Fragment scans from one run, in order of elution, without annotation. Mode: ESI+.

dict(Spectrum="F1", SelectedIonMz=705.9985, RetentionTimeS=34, mz_array=np.array([103.047,125.989,299.027,300.085,376.451,389.024,416.995,430.967,582.016,591.715,601.994,621.995,622.026,644.013]), intensity_array=np.array([9,11,11,9,8,9,8,12,19,8,14,8,14,100]))

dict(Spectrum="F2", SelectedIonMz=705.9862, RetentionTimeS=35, mz_array=np.array([86.099,253.955,264.948,288.911,298.837,373.942,378.847,455.984,575.788,582.016,638.975,644.018,645.030,705.983]), intensity_array=np.array([12,10,12,11,11,9,14,9,11,17,9,100,12,30]))

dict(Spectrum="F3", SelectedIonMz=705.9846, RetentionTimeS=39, mz_array=np.array([293.343,294.930,350.940,409.651,414.985,455.988,514.862,527.685,554.955,602.019,623.047,644.009,644.062,705.980]), intensity_array=np.array([7,7,9,11,10,8,10,8,8,18,8,100,11,66]))

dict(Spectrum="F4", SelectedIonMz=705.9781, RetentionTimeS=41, mz_array=np.array([102.969,246.964,259.925,274.932,311.949,346.911,370.999,410.343,518.015,582.020,601.999,644.007,645.011,705.982]), intensity_array=np.array([8,13,8,9,9,8,9,8,10,10,8,100,21,50]))

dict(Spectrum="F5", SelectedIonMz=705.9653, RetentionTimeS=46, mz_array=np.array([84.960,88.110,222.965,371.954,373.966,538.006,571.921,593.386,602.030,622.049,643.679,644.006,644.062,645.008]), intensity_array=np.array([7,10,6,5,7,5,5,9,21,7,10,100,10,19]))

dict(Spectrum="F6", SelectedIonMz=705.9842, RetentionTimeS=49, mz_array=np.array([248.971,376.812,414.955,447.859,486.942,521.728,526.826,554.821,562.008,602.019,622.025,644.010,645.012,705.985]), intensity_array=np.array([4,4,5,7,5,4,4,4,4,11,6,100,21,33]))

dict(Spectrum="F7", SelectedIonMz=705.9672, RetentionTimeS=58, mz_array=np.array([84.958,270.911,287.961,338.281,489.423,489.941,544.944,546.296,602.020,605.118,606.911,622.033,644.016,645.009]), intensity_array=np.array([6,8,5,6,6,5,6,6,15,8,5,9,100,10]))

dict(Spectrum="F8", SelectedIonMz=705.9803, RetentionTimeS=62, mz_array=np.array([290.926,296.928,313.268,355.910,424.234,452.760,475.996,540.977,581.964,602.019,644.009,645.017,685.970,705.985]), intensity_array=np.array([8,8,8,7,7,8,9,9,15,14,100,21,17,57]))

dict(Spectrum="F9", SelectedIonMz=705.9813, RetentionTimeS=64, mz_array=np.array([246.918,304.953,393.902,478.009,499.982,519.999,562.974,569.674,600.057,622.023,622.376,644.014,645.013,705.976]), intensity_array=np.array([8,5,5,6,6,5,5,5,5,8,5,100,15,45]))

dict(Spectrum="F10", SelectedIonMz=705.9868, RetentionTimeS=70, mz_array=np.array([80.945,83.016,84.909,246.923,247.931,329.069,378.788,483.907,500.008,582.012,602.023,644.012,645.014,685.992]), intensity_array=np.array([6,10,5,7,6,5,8,6,5,20,27,100,7,9]))

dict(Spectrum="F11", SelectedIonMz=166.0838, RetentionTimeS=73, mz_array=np.array([84.958,102.940,107.950,120.079,121.081,124.085,125.984,136.954,143.997,166.083]), intensity_array=np.array([21,10,8,100,6,8,8,17,18,26]))

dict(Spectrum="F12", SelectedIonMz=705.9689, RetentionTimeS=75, mz_array=np.array([268.985,285.956,369.846,446.925,503.856,516.000,556.945,563.135,580.727,588.419,601.942,602.009,622.037,644.005]), intensity_array=np.array([7,8,6,6,6,6,7,6,7,6,6,9,7,100]))

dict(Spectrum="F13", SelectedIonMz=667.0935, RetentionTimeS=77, mz_array=np.array([163.058,265.934,275.151,331.947,476.003,489.871,540.013,558.057,617.489,621.972,622.034,622.153,623.028,650.909]), intensity_array=np.array([9,7,7,7,10,11,26,20,8,16,100,8,10,7]))

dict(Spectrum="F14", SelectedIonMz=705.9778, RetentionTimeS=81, mz_array=np.array([82.939,310.023,506.801,518.007,540.005,562.022,583.022,593.094,594.406,595.499,602.008,644.013,645.017,705.975]), intensity_array=np.array([9,7,9,10,10,11,10,6,8,7,15,100,16,70]))

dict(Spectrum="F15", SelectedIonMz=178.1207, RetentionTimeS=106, mz_array=np.array([84.959,91.052,119.045,131.000,134.999,139.961,153.955,159.002,171.941,174.986,178.122]), intensity_array=np.array([7,19,17,4,5,5,6,5,3,5,100]))

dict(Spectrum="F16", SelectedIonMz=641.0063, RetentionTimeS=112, mz_array=np.array([125.029,221.261,374.926,390.053,426.974,435.939,517.991,544.364,551.032,577.999,580.729,602.008,622.023,641.005]), intensity_array=np.array([62,43,38,35,53,48,35,45,40,37,42,82,55,100]))

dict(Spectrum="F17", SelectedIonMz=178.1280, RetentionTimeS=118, mz_array=np.array([85.962,91.055,118.919,119.045,126.044,171.963]), intensity_array=np.array([38,62,22,100,37,41]))

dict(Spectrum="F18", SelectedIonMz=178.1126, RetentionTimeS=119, mz_array=np.array([89.058,91.053,97.987,119.047,141.953,149.006,150.012,152.952,165.958,166.983]), intensity_array=np.array([25,58,12,100,18,18,13,18,12,14]))

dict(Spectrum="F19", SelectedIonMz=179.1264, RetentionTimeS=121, mz_array=np.array([100.999,118.919,119.048,120.047,174.982,179.128]), intensity_array=np.array([19,10,100,16,14,36]))

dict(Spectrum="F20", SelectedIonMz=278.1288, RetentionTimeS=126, mz_array=np.array([137.128,175.000,203.091,207.061,217.139,244.099,246.051,259.112,260.119,274.058,278.127]), intensity_array=np.array([25,16,17,23,28,27,29,99,54,21,100]))

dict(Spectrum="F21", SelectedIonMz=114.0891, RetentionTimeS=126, mz_array=np.array([90.947,114.089]), intensity_array=np.array([21,100]))

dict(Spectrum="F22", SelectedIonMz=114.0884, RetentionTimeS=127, mz_array=np.array([90.947,108.957,114.089]), intensity_array=np.array([16,6,100]))

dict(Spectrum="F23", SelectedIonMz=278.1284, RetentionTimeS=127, mz_array=np.array([149.025,162.965,171.140,180.945,203.939,213.075,234.954,238.007,251.084,254.949,259.117,260.126,273.964,278.126]), intensity_array=np.array([6,7,11,6,9,8,7,7,7,10,100,30,7,30]))

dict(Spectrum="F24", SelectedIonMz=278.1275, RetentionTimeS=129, mz_array=np.array([84.957,116.067,171.137,175.034,243.035,243.082,254.914,254.944,257.076,257.926,259.113,261.042,261.084,278.129]), intensity_array=np.array([11,10,9,10,8,8,8,8,11,20,100,9,9,32]))

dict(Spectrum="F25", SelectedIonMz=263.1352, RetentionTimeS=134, mz_array=np.array([85.047,114.928,132.104,156.975,167.056,173.103,175.096,182.020,186.961,245.081,260.150,261.094,261.129,263.135]), intensity_array=np.array([3,3,4,3,4,2,3,3,3,3,3,11,100,36]))

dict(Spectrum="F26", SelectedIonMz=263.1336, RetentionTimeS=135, mz_array=np.array([261.128,263.134]), intensity_array=np.array([100,24]))

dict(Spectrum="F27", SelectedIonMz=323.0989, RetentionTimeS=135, mz_array=np.array([137.027,163.026,189.038,207.056,215.053,233.067,251.076,252.301,277.094,278.090,281.912,296.103,321.163,323.097]), intensity_array=np.array([8,8,17,37,11,57,16,9,100,11,8,7,12,8]))

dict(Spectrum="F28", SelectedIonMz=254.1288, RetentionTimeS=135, mz_array=np.array([87.044,89.058,103.036,104.041,107.074,121.084,133.083,134.088,147.063,177.113,207.121,208.123,235.116,239.146]), intensity_array=np.array([7,54,44,3,4,12,37,4,12,8,33,3,10,100]))

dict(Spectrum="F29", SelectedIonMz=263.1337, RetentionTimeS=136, mz_array=np.array([261.129,263.133]), intensity_array=np.array([100,30]))

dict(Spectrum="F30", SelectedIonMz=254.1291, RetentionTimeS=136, mz_array=np.array([87.042,89.058,103.037,107.067,121.084,131.066,133.084,147.064,151.097,163.095,177.108,207.120,235.120,239.146]), intensity_array=np.array([12,44,43,4,17,13,39,6,6,6,4,28,10,100]))

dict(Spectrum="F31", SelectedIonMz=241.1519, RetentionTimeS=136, mz_array=np.array([89.058,90.061,91.065,108.070,133.068,133.086,134.089,135.087,152.096,158.108,177.105,195.122,196.120,241.150]), intensity_array=np.array([100,9,9,15,16,30,45,29,9,9,8,16,9,42]))

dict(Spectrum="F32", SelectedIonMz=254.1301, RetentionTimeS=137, mz_array=np.array([87.042,89.058,90.061,103.037,107.069,121.086,131.068,133.085,147.064,151.093,177.109,207.119,235.116,239.147]), intensity_array=np.array([15,59,5,63,5,17,13,77,12,8,12,37,8,100]))

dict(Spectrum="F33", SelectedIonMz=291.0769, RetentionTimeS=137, mz_array=np.array([82.942,112.991,136.075,171.048,179.043,190.103,207.058,231.086,247.963,251.049,252.154,262.149,275.924,289.086]), intensity_array=np.array([10,7,7,11,7,10,11,10,8,8,7,7,9,100]))

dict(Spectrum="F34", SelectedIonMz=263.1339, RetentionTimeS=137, mz_array=np.array([128.063,193.980,196.985,204.099,205.012,235.046,260.957,261.054,261.128,263.136]), intensity_array=np.array([3,3,2,3,6,2,4,3,100,37]))

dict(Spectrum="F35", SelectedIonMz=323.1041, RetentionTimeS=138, mz_array=np.array([181.031,189.042,232.092,233.030,233.063,246.963,251.078,263.122,277.099,297.025,302.021,303.139,318.120,321.149]), intensity_array=np.array([5,7,8,5,12,7,7,6,12,5,7,33,6,100]))

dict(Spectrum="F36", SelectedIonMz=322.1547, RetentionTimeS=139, mz_array=np.array([303.140,304.143,305.145,322.154]), intensity_array=np.array([100,13,4,31]))

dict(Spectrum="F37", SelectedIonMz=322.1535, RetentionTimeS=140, mz_array=np.array([303.139,304.142,306.157,322.152]), intensity_array=np.array([100,9,2,33]))

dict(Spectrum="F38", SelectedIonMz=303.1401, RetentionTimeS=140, mz_array=np.array([79.053,133.025,133.065,138.981,153.019,169.823,217.959,229.073,256.100,261.901,275.123,301.194,303.140]), intensity_array=np.array([4,3,3,4,2,4,3,3,3,3,4,3,100]))

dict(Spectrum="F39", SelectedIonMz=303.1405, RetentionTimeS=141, mz_array=np.array([148.076,164.100,174.034,199.164,209.074,213.148,220.942,229.141,232.030,243.125,258.113,260.112,272.039,303.140]), intensity_array=np.array([4,6,4,7,4,4,3,4,7,4,4,4,4,100]))

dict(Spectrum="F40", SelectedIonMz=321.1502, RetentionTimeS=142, mz_array=np.array([117.023,155.091,158.850,210.010,231.857,249.939,256.111,303.139,304.117,304.142,305.138,308.909,319.135,321.150]), intensity_array=np.array([1,1,2,1,1,1,2,48,2,4,1,2,7,100]))

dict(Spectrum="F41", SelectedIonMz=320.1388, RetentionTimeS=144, mz_array=np.array([81.066,209.854,217.110,230.112,231.083,233.093,275.107,276.112,294.881,295.027,295.068,303.141,304.147,320.139]), intensity_array=np.array([3,5,4,4,11,4,25,9,3,4,4,38,5,100]))

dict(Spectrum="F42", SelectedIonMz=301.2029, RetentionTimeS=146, mz_array=np.array([89.058,133.084,134.088,177.110,283.173,284.177,285.179]), intensity_array=np.array([24,26,2,10,100,14,2]))

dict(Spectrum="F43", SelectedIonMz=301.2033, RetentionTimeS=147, mz_array=np.array([89.058,133.084,177.110,195.122,239.147,283.173,284.176,285.180]), intensity_array=np.array([23,26,13,3,3,100,14,3]))

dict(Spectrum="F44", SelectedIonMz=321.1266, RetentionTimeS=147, mz_array=np.array([261.129,319.134]), intensity_array=np.array([7,100]))

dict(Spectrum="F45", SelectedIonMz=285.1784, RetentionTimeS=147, mz_array=np.array([89.058,90.062,107.069,133.085,134.087,135.087,177.110,178.113,195.120,222.143,239.148,240.151,283.172,285.178]), intensity_array=np.array([100,15,2,64,22,3,32,11,6,3,3,3,30,5]))

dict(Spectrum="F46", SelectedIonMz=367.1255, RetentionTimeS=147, mz_array=np.array([142.998,163.026,189.040,207.051,211.091,233.070,251.079,257.142,277.089,278.106,321.120,322.125,323.110,365.176]), intensity_array=np.array([7,14,13,16,5,19,9,6,16,5,100,13,5,14]))

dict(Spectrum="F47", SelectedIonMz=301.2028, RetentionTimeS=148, mz_array=np.array([89.058,133.084,134.087,177.110,195.121,239.148,283.173,284.176,285.180]), intensity_array=np.array([28,28,2,12,4,4,100,11,3]))

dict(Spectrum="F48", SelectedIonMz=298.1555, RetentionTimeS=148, mz_array=np.array([87.042,89.058,103.037,131.068,133.084,147.063,175.094,177.111,191.091,195.117,239.147,251.146,279.140,283.173]), intensity_array=np.array([7,57,44,10,46,7,11,23,5,6,6,9,5,100]))

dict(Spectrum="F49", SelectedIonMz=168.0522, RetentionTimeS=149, mz_array=np.array([84.958,89.055,113.033,117.038,125.987,126.043,134.030,139.050,148.054,150.986,155.040,162.006,162.987,168.053]), intensity_array=np.array([5,4,4,4,4,11,4,25,11,4,4,4,4,100]))

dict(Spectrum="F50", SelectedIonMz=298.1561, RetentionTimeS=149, mz_array=np.array([87.043,89.058,103.037,104.044,131.073,133.025,133.084,147.062,163.093,175.098,177.110,191.087,251.143,283.172]), intensity_array=np.array([14,55,71,6,11,4,52,7,6,8,33,8,16,100]))

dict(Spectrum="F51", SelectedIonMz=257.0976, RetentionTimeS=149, mz_array=np.array([93.054,114.087,117.074,205.017,217.923,229.074,239.150,240.157,253.053,257.098]), intensity_array=np.array([7,7,10,9,10,7,13,5,8,100]))

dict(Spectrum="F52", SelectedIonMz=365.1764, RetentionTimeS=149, mz_array=np.array([120.080,144.041,145.083,162.011,163.027,217.099,233.074,253.072,308.974,313.151,321.115,347.167,349.064,365.175]), intensity_array=np.array([4,5,5,4,7,5,12,7,5,5,15,48,5,100]))

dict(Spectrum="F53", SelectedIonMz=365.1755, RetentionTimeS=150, mz_array=np.array([171.062,189.048,190.094,231.054,254.113,272.879,275.110,276.163,300.055,321.115,347.166,348.177,363.150,365.177]), intensity_array=np.array([3,3,3,3,3,3,4,3,4,4,40,4,6,100]))

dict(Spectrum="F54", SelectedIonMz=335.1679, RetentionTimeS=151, mz_array=np.array([89.064,115.052,189.042,203.057,256.148,297.054,303.141,304.147,305.942,313.051,317.060,331.033,333.117,335.165]), intensity_array=np.array([6,4,4,5,4,5,56,8,5,4,4,6,29,100]))

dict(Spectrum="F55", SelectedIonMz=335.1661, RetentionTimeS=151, mz_array=np.array([111.042,129.983,145.014,199.122,201.022,227.183,255.108,285.911,303.094,303.139,304.144,317.114,333.115,335.167]), intensity_array=np.array([4,4,4,3,3,4,3,3,3,44,5,4,15,100]))

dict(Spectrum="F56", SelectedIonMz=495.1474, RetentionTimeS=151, mz_array=np.array([121.054,216.058,239.082,267.938,307.101,346.003,365.198,366.992,375.194,376.191,403.011,479.243,493.180,495.147]), intensity_array=np.array([4,4,3,4,3,4,4,3,11,4,3,4,4,100]))

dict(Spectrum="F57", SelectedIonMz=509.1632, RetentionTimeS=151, mz_array=np.array([131.009,145.050,171.060,195.057,236.944,326.124,340.818,388.958,390.040,390.983,442.993,484.154,493.216,509.164]), intensity_array=np.array([9,6,5,12,6,6,6,8,8,6,5,6,6,100]))

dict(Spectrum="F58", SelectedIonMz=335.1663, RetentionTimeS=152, mz_array=np.array([158.016,170.963,185.133,216.050,217.101,251.019,251.964,254.954,271.105,275.142,303.138,333.118,333.153,335.166]), intensity_array=np.array([8,9,7,6,7,6,7,9,8,7,67,15,19,100]))

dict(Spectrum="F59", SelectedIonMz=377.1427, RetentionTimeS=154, mz_array=np.array([93.071,134.144,158.120,160.057,170.100,195.116,222.013,260.818,268.979,275.155,337.100,361.084,375.250,377.140]), intensity_array=np.array([7,7,9,7,6,7,6,9,7,8,6,8,7,100]))

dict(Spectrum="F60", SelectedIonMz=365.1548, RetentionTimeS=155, mz_array=np.array([305.154,363.161,365.154]), intensity_array=np.array([7,100,51]))

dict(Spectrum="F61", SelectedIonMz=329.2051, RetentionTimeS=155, mz_array=np.array([89.058,90.061,133.084,134.088,177.110,178.115,221.135,239.146,283.173,284.178,327.199,329.206]), intensity_array=np.array([99,5,100,7,35,7,9,7,7,2,85,4]))

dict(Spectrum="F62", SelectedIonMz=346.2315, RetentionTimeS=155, mz_array=np.array([89.058,90.061,133.084,134.088,177.110,178.113,183.076,221.136,239.145,327.199,328.203,329.204,344.227]), intensity_array=np.array([46,4,46,4,18,4,5,5,4,100,30,6,5]))

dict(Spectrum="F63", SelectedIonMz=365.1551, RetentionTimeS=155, mz_array=np.array([305.155,363.161,365.158]), intensity_array=np.array([9,100,16]))

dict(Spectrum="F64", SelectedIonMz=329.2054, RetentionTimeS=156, mz_array=np.array([89.058,90.062,133.084,134.088,177.109,178.113,221.137,239.148,283.172,327.199,329.206]), intensity_array=np.array([100,7,95,10,38,5,7,10,6,88,4]))

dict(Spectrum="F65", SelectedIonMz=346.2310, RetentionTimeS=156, mz_array=np.array([89.058,90.062,133.084,134.087,177.110,178.112,221.138,283.173,284.179,327.199,328.203,329.205,344.229]), intensity_array=np.array([43,3,46,5,20,2,5,4,2,100,33,5,7]))

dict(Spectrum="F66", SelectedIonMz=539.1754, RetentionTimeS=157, mz_array=np.array([141.077,287.139,298.013,311.202,314.826,317.127,407.084,410.935,419.224,437.232,457.122,468.296,537.193,539.174]), intensity_array=np.array([2,5,3,2,3,3,3,3,10,7,5,3,8,100]))

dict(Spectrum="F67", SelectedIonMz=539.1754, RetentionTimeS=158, mz_array=np.array([160.979,166.961,195.063,239.086,289.071,419.222,438.245,439.240,440.239,459.226,523.247,526.266,537.157,539.175]), intensity_array=np.array([3,3,3,3,3,10,5,6,3,3,3,3,4,100]))

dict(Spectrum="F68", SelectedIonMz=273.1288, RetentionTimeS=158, mz_array=np.array([89.039,97.063,112.036,131.083,155.097,201.041,201.104,211.123,215.074,223.948,225.903,237.159,249.028,273.128]), intensity_array=np.array([3,3,4,3,4,3,3,5,4,4,3,6,3,100]))

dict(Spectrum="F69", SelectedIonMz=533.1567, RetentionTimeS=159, mz_array=np.array([168.977,174.982,231.072,233.066,277.094,324.655,343.872,437.149,437.237,438.239,439.241,451.217,531.219,533.159]), intensity_array=np.array([5,5,6,8,6,5,5,5,100,27,7,11,7,43]))

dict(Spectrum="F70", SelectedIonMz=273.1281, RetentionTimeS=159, mz_array=np.array([84.077,107.048,120.080,153.059,166.089,180.878,181.021,212.915,214.103,230.097,273.130]), intensity_array=np.array([3,6,5,6,4,4,4,4,3,4,100]))

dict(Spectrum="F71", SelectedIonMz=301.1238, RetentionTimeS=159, mz_array=np.array([89.060,95.083,99.073,163.153,179.094,185.034,185.127,200.092,223.066,238.077,257.097,276.968,282.963,301.124]), intensity_array=np.array([3,2,2,2,2,2,2,2,2,2,2,3,2,100]))

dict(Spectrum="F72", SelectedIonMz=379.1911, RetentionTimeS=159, mz_array=np.array([95.086,97.989,136.890,159.008,270.055,302.043,317.076,319.137,338.150,347.171,351.985,377.142,377.184,379.194]), intensity_array=np.array([8,7,8,11,8,8,9,7,8,10,10,44,8,100]))

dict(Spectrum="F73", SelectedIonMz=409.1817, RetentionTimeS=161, mz_array=np.array([407.187,409.183]), intensity_array=np.array([100,85]))

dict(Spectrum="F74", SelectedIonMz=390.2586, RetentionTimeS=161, mz_array=np.array([89.058,90.061,133.084,134.088,177.110,178.115,205.089,221.136,283.173,327.200,371.226,372.229,373.231,388.253]), intensity_array=np.array([32,2,34,3,19,2,5,5,3,3,100,21,4,16]))

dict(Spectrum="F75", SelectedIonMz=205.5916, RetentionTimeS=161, mz_array=np.array([100.990,105.104,117.035,124.869,126.044,139.051,145.015,148.054,161.007,161.062,163.026,181.037,183.077,189.041]), intensity_array=np.array([11,9,14,9,11,45,64,17,14,87,47,12,100,23]))

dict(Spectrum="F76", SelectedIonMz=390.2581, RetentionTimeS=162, mz_array=np.array([89.058,90.062,133.084,134.088,177.110,205.090,221.137,265.161,283.173,327.199,371.226,372.230,373.232,388.253]), intensity_array=np.array([34,2,34,3,18,3,4,2,4,3,100,20,4,17]))

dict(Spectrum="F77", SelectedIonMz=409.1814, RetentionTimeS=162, mz_array=np.array([349.181,350.186,407.187,409.183]), intensity_array=np.array([10,2,100,22]))

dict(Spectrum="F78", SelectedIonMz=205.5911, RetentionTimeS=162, mz_array=np.array([124.991,126.042,136.052,142.999,145.015,148.053,161.063,163.026,181.036,183.074,184.078,189.042,190.047,196.084]), intensity_array=np.array([5,24,6,10,29,17,100,26,20,88,7,30,7,6]))

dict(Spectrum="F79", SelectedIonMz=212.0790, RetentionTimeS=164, mz_array=np.array([97.988,126.044,131.946,143.985,146.040,161.065,161.190,165.008,183.074,190.044,193.118,207.053,209.141,212.078]), intensity_array=np.array([6,11,7,10,10,18,12,8,26,8,7,6,9,100]))

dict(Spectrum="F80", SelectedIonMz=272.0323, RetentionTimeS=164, mz_array=np.array([92.048,108.043,116.025,156.010,157.013,158.007,272.030]), intensity_array=np.array([10,12,5,100,7,4,5]))

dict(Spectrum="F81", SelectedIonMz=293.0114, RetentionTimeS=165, mz_array=np.array([88.044,89.059,129.063,131.082,156.008,158.059,165.031,203.136,206.141,234.142,243.142,263.109,291.164,293.014]), intensity_array=np.array([8,14,7,7,10,10,11,7,7,8,9,8,13,100]))

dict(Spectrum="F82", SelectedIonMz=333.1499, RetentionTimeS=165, mz_array=np.array([89.062,124.013,146.099,159.040,210.077,215.012,221.099,223.062,229.110,234.010,271.021,280.987,294.015,333.153]), intensity_array=np.array([8,8,7,8,10,7,8,7,8,9,20,8,8,100]))

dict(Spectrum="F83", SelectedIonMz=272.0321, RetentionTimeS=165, mz_array=np.array([92.048,108.042,116.026,156.009,157.012,158.006,272.031]), intensity_array=np.array([13,16,4,100,8,4,6]))

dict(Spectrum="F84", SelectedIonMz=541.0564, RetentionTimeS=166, mz_array=np.array([156.010,157.009,271.030,272.032,273.029]), intensity_array=np.array([42,2,100,13,7]))

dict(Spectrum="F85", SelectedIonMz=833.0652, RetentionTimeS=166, mz_array=np.array([271.028,293.012,294.013,295.004,311.021,563.034,564.040,565.030]), intensity_array=np.array([3,100,10,7,3,14,5,3]))

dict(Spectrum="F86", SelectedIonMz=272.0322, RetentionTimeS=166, mz_array=np.array([92.048,108.043,116.026,156.009,157.012,158.006,272.033]), intensity_array=np.array([11,13,4,100,6,4,6]))

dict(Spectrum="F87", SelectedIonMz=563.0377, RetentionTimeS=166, mz_array=np.array([98.056,156.009,251.087,271.030,293.011,294.014,295.006,296.013,311.027,481.255,547.297,549.263]), intensity_array=np.array([2,4,2,2,100,18,11,4,4,2,2,3]))

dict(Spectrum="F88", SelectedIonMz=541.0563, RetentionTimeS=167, mz_array=np.array([108.043,156.010,205.095,227.104,271.029,272.032,273.026,293.012,400.153]), intensity_array=np.array([3,33,3,15,100,13,6,2,2]))

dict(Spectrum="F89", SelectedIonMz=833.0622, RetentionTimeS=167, mz_array=np.array([244.139,271.030,293.011,294.011,295.006,311.024,463.968,469.123,473.081,561.654,563.033,565.031,577.113,725.043]), intensity_array=np.array([4,6,100,13,13,5,5,5,5,4,20,18,5,5]))

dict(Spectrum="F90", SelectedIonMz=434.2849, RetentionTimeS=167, mz_array=np.array([89.058,133.084,134.087,177.110,221.136,227.102,265.161,327.198,371.225,415.252,416.256,417.259,432.279]), intensity_array=np.array([33,39,3,19,7,5,2,3,3,100,21,4,30]))

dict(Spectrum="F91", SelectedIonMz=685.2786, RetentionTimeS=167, mz_array=np.array([89.058,133.084,156.007,177.112,221.141,265.163,271.031,272.033,415.254,416.257,417.256]), intensity_array=np.array([9,18,7,11,4,2,4,2,100,20,3]))

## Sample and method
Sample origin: Homo sapiens
Instrument: maXis impact HD
Method: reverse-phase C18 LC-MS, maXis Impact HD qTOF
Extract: 90% ethanol-water
Material: stool (fecal swab)
Data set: American Gut Phase 1 - Metabolomics
MassIVE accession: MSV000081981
